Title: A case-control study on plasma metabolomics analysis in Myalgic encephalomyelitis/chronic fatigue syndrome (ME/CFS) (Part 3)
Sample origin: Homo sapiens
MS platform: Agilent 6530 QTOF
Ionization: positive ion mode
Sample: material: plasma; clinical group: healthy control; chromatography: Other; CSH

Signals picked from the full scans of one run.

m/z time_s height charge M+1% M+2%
693.632 628 4.7e4 - - -
890.811 628 1.9e4 1 58 -
889.796 628 1.4e4 - - -
848.770 628 1.8e6 1 61 20
918.848 628 2.8e5 1 64 24
932.862 629 6.7e4 1 58 21
692.634 629 5.6e4 - - -
904.822 629 4.0e4 - - -
915.813 629 2.7e4 - - -
929.800 630 1.4e4 - - -
937.699 630 2.0e4 1 51 45
874.785 631 5.5e6 1 66 24
900.800 631 1.6e6 1 72 26
944.864 631 9.6e5 1 69 24
879.742 631 3.0e5 1 62 19
970.878 631 2.3e5 1 70 26
958.879 631 2.2e5 1 68 25
930.846 631 7.1e4 1 62 -
916.826 631 4.9e4 1 61 -
895.716 631 2.2e4 1 59 29
942.842 631 1.8e4 - - -
957.865 631 1.6e4 - - -
905.760 633 8.5e4 1 68 23
956.861 633 2.3e4 - - -
984.893 634 6.4e4 1 78 28
836.769 637 3.8e4 1 57 19
933.866 639 3.5e4 1 43 12
862.785 641 1.1e5 1 64 23
867.741 641 1.3e4 1 65 24
301.141 642 1.5e4 - - -
888.801 642 9.4e4 1 68 27
952.835 643 2.2e4 - - -
425.197 644 2.6e4 1 17 -
253.239 644 1.6e4 - - -
240.227 644 1.3e4 - - -
239.224 646 7.3e4 - - -
439.212 646 2.0e4 - - -
211.193 646 2.1e5 1 14 37
225.209 647 2.1e5 1 14 35
1010.910 647 2.3e4 1 72 33
953.836 647 2.1e4 - - -
996.897 647 4.1e4 1 63 29
241.221 647 2.6e4 1 16 -
926.824 649 1.9e5 1 74 -
850.796 650 1.1e6 - - -
881.768 650 2.5e5 - - -
852.803 650 2.2e5 1 25 4
961.909 650 1.2e5 - - -
824.780 650 7.8e4 - - -
934.887 650 5.6e4 1 62 23
883.773 650 5.1e4 - - -
856.755 650 3.5e4 1 37 -
895.860 650 1.3e4 - - -
920.875 651 2.0e5 1 69 23
949.900 652 5.4e4 1 20 4
825.783 652 4.4e4 1 35 11
923.877 652 1.4e4 - - -
851.800 653 7.0e5 - - -
882.770 653 1.5e5 - - -
962.913 653 4.6e4 1 25 8
897.742 653 1.8e4 1 61 32
939.727 653 1.7e4 1 61 63
876.811 653 5.2e6 1 67 24
946.890 653 8.7e5 1 68 24
960.905 653 1.8e5 - - -
932.873 653 6.8e4 1 64 -
918.852 653 4.8e4 1 59 -
917.839 653 3.0e4 - - -
902.824 654 1.9e6 1 69 24
972.903 654 2.6e5 1 69 26
391.286 654 8.7e4 1 30 6
929.837 654 7.7e4 1 55 21
928.835 654 7.2e4 - - -
908.786 654 6.0e4 - - -
986.916 654 5.7e4 1 71 -
959.890 654 1.6e4 - - -
369.353 655 1.0e6 1 28 4
668.639 655 3.5e5 1 52 14
1019.960 655 3.4e4 1 86 40
944.865 655 1.8e4 1 63 -
1324.198 656 5.0e4 1 102 53
673.594 656 3.0e4 1 52 14
909.781 656 2.0e4 1 25 -
907.784 656 9.2e4 - - -
1298.180 656 4.1e4 1 101 48
988.924 656 1.8e4 - - -
367.267 658 1.8e4 1 18 -
864.800 662 3.6e4 1 60 22
874.788 662 3.1e4 1 60 -
869.832 662 2.9e5 1 62 20
939.910 662 1.5e5 1 65 21
890.815 662 7.6e4 1 67 28
953.925 662 7.5e4 1 70 26
896.838 662 2.2e4 1 70 -
925.893 662 2.0e4 1 61 22
868.826 662 1.6e4 - - -
911.876 663 1.7e4 1 59 19
917.831 664 1.3e4 - - -
964.915 673 1.6e4 1 31 -
935.872 673 1.4e4 - - -
883.772 674 2.7e4 1 64 22
948.893 674 1.3e5 1 68 24
988.925 674 7.6e4 1 72 27
962.908 674 6.9e4 1 61 -
922.879 674 2.5e4 1 65 -
960.893 674 2.1e4 1 74 -
904.832 675 4.5e5 1 72 26
878.816 675 3.3e5 1 62 23
974.909 675 1.5e5 1 73 26
852.801 675 4.6e4 1 72 20
930.847 675 4.4e4 - - -
909.790 675 3.8e4 1 62 25
946.876 675 1.7e4 1 66 -
936.890 675 1.5e4 1 59 -
920.860 675 1.5e4 1 65 -
1000.924 675 1.4e4 1 83 37
931.847 675 4.9e4 1 54 20
934.876 675 1.8e4 - - -
369.351 682 3.4e4 1 33 -
806.774 682 1.6e4 1 73 28
722.679 682 4.3e4 1 49 19
367.333 682 3.5e4 - - -
792.758 682 1.5e4 1 71 -
240.227 689 1.4e4 - - -
226.211 691 3.7e4 - - -
425.196 692 2.9e4 - - -
439.212 693 2.6e4 1 20 -
976.923 697 2.1e4 1 67 29
933.865 697 1.3e4 - - -
906.847 697 4.2e4 1 62 28
880.831 697 1.6e4 1 73 21
932.863 697 1.4e4 - - -
795.776 701 2.4e4 - - -
301.141 701 2.0e4 - - -
369.350 705 2.3e6 1 31 4
724.695 705 2.0e6 1 57 16
1436.311 705 2.1e5 1 110 61
279.158 705 2.0e5 1 18 3
1076.012 705 1.6e5 1 87 36
729.651 705 1.2e5 1 53 18
391.283 705 1.1e5 1 29 5
707.669 705 2.3e4 1 63 16
751.706 705 2.2e4 - - -
752.713 705 1.7e4 - - -
787.613 705 1.3e4 1 52 44
205.085 705 6.7e4 1 17 -
149.023 705 5.4e4 1 12 -
122.056 706 1.3e4 - - -
766.742 707 1.6e4 1 66 -
808.789 708 4.1e4 1 62 22
794.774 708 3.8e4 - - -
780.757 708 1.7e4 1 59 -
750.558 717 2.0e4 - - -
493.407 735 1.3e4 - - -
369.350 739 7.0e4 1 37 -
1115.079 739 6.7e4 1 85 37
1027.975 739 4.2e4 1 77 33
1129.095 739 2.2e4 1 82 34
1045.002 739 2.0e4 1 87 33
659.632 739 1.5e4 1 47 15
380.278 743 2.3e4 - - -
366.263 745 1.3e5 1 25 -
479.391 746 6.0e4 - - -
253.239 746 2.5e4 - - -
241.221 753 3.6e4 - - -
478.388 754 1.7e5 - - -
492.403 754 4.2e4 - - -
121.120 754 2.1e4 - - -
522.880 757 1.9e4 - - -
130.159 758 5.2e5 1 11 -
563.943 758 1.3e5 1 41 16
239.224 758 1.1e5 1 16 -
549.927 758 3.8e4 1 39 -
561.948 758 2.4e4 1 36 -
546.917 758 1.3e4 - - -
211.193 758 4.0e5 1 13 36
225.208 758 3.3e5 1 14 34
132.138 759 1.9e5 1 9 -
129.102 759 6.2e4 - - -
550.628 759 3.1e4 1 47 -
368.424 759 2.2e4 1 24 -
197.177 759 1.6e4 1 19 -
125.107 759 1.6e4 - - -
228.105 759 1.5e4 1 22 -
139.123 759 1.5e4 - - -
160.180 760 5.3e4 - - -
301.141 760 1.7e4 - - -
242.120 760 1.4e4 1 24 -
300.144 760 1.3e4 - - -
425.196 762 8.1e4 1 16 -
439.212 762 6.0e4 1 16 -
453.227 762 1.4e4 1 21 -
122.063 770 1.5e4 - - -
122.064 786 1.3e4 - - -
122.068 794 1.4e4 - - -
122.066 804 1.3e4 - - -
129.102 810 3.8e4 - - -
550.628 810 1.3e4 - - -
122.064 821 1.4e4 - - -
122.064 830 1.4e4 - - -
